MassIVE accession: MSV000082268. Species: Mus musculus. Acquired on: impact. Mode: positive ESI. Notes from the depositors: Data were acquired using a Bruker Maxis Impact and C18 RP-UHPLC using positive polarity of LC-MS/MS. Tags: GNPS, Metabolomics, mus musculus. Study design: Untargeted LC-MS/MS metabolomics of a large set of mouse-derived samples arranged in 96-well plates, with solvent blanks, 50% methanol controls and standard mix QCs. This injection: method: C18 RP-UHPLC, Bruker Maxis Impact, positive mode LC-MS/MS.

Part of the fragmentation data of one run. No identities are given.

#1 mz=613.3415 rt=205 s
strong (>30%): 613.3405

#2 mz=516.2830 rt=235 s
strong (>30%): 516.2830
medium (5-30%): 513.2746 513.7863

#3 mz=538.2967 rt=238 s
strong (>30%): 538.2965
medium (5-30%): 133.0856 535.2829 535.7895
weak (<5%): 177.1090 536.2911

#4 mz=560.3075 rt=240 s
strong (>30%): 560.3087
medium (5-30%): 557.3003 557.8041

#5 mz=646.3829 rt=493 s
strong (>30%): 217.1212 261.1478 325.2157
medium (5-30%): 161.0594 175.1104 177.0904 218.1248 262.1503 326.2188
weak (<5%): 367.2256

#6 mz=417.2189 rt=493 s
strong (>30%): 325.2154
medium (5-30%): 98.9748 326.2195
weak (<5%): 116.9860 269.1516 381.1724 399.1857

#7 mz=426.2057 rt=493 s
strong (>30%): 325.2154
medium (5-30%): 326.2194 338.0966 339.0972 340.0962
weak (<5%): 322.0640 327.2205 395.1608

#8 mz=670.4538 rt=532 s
strong (>30%): 670.4554
medium (5-30%): 283.2620 311.2923

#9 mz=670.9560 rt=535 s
strong (>30%): 670.9555
medium (5-30%): 563.3708

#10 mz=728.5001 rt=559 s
strong (>30%): 728.4954
medium (5-30%): 725.1539

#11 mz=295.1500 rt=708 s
strong (>30%): 115.9630 117.9574
medium (5-30%): 119.9561 133.9740 135.9672 150.9486 211.9443 229.9557 249.9663
